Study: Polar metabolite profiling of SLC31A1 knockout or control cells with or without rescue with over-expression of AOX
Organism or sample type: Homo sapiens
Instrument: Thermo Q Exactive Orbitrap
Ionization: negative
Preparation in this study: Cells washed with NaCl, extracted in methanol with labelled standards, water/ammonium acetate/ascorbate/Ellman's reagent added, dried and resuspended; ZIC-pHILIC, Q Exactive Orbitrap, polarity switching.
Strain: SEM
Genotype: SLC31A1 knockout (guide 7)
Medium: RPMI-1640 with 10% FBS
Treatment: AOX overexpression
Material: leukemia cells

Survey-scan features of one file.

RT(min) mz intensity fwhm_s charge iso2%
6.89 159.011 5.3e5 7 - -
6.89 318.052 5.1e5 7 - -
6.89 189.041 4.8e5 21 - -
6.89 152.083 4.8e5 33 - -
6.89 71.014 4.1e5 7 - -
6.89 183.078 3.1e5 21 - -
6.89 139.999 3.0e5 16 - -
6.89 361.023 2.8e5 10 - -
6.89 169.062 2.6e5 25 - -
6.89 359.063 2.5e5 22 - -
6.89 439.046 2.5e5 8 1 -
6.89 289.056 2.4e5 21 - -
6.89 378.989 2.3e5 14 - -
6.89 205.036 2.1e5 22 - -
6.89 334.050 1.7e5 19 - -
6.89 160.025 1.7e5 7 - -
6.89 114.020 1.6e5 60 - -
6.89 174.030 1.6e5 16 - -
6.89 373.023 1.5e5 7 - -
6.89 353.037 1.5e5 19 - -
6.89 377.054 1.3e5 7 - -
6.89 170.010 1.3e5 12 - -
6.89 407.064 1.1e5 6 - -
6.89 215.056 1.1e5 12 - -
6.89 389.053 1.1e5 12 - -
6.89 447.059 1.0e5 4 - -
6.89 356.057 9.6e4 7 - -
6.89 274.076 9.2e4 18 - -
6.89 371.063 9.0e4 16 - -
6.89 305.069 8.3e4 4 - -
6.89 275.058 8.0e4 6 - -
6.89 381.970 8.0e4 18 - -
6.89 556.983 7.9e4 6 - -
6.89 361.059 7.8e4 6 - -
6.91 409.044 2.7e5 18 - -
6.91 417.069 2.4e5 19 - -
6.92 335.063 1.2e6 20 1 -
6.92 321.002 1.2e6 19 - -
6.92 87.009 7.9e5 40 - -
6.92 275.022 6.2e5 16 - -
6.92 123.057 5.1e5 22 - -
6.92 289.038 3.4e5 8 - -
6.92 593.960 3.0e5 10 - -
6.92 169.015 2.8e5 37 - -
6.92 315.036 2.8e5 21 - -
6.92 302.052 2.4e5 17 - -
6.92 274.057 2.3e5 21 - -
6.92 320.064 2.2e5 20 1 -
6.92 307.068 2.1e5 26 - -
6.92 274.025 2.0e5 6 - -
6.92 518.964 1.9e5 9 - -
6.92 280.104 1.9e5 12 - -
6.92 362.043 1.7e5 9 - -
6.92 303.072 1.6e5 27 - -
6.92 782.951 1.6e5 10 - -
6.92 301.057 1.6e5 18 - -
6.92 133.041 1.5e5 15 - -
6.92 151.026 1.4e5 10 - -
6.92 199.073 1.4e5 18 - -
6.92 129.056 1.3e5 67 - -
6.92 219.015 1.3e5 9 - -
6.92 139.006 1.3e5 13 - -
6.92 322.998 1.2e5 19 - -
6.92 154.048 1.2e5 13 - -
6.92 221.067 1.2e5 7 - -
6.92 368.983 9.8e4 9 - -
6.94 393.038 1.0e5 12 - -
6.94 122.086 9.2e5 18 - -
6.94 207.051 6.5e5 21 - -
6.94 271.058 2.4e5 13 - -
6.94 130.040 2.3e5 16 - -
6.94 465.101 2.1e5 15 - -
6.94 294.994 1.6e5 15 - -
6.94 250.065 1.4e5 18 - -
6.94 157.026 1.1e5 13 - -
6.94 286.058 1.0e5 15 - -
6.94 91.249 8.1e4 12 - -
6.94 436.048 8.0e4 6 - -
6.94 523.075 7.4e4 13 - -
6.96 319.068 5.3e5 22 - -
6.96 555.023 1.8e5 15 - -
6.96 406.994 7.9e4 13 - -
6.97 116.072 1.3e6 16 - -
6.97 173.029 8.0e5 19 - -
6.97 390.037 8.0e5 14 - -
6.97 109.041 4.9e5 19 - -
6.97 152.996 4.1e5 18 - -
6.97 201.088 3.6e5 30 - -
6.97 116.007 1.9e5 24 - -
6.97 386.973 1.3e5 15 - -
6.97 144.002 1.2e5 9 - -
6.97 96.009 1.1e5 10 - -
6.97 274.481 9.5e4 6 - -
6.97 300.036 9.4e4 15 - -
6.97 477.069 9.2e4 4 - -
6.97 639.075 8.4e4 15 - -
6.97 284.042 7.8e4 7 - -
6.99 557.021 1.2e5 15 - -
6.99 121.030 8.2e5 136 - -
6.99 126.020 2.2e5 39 - -
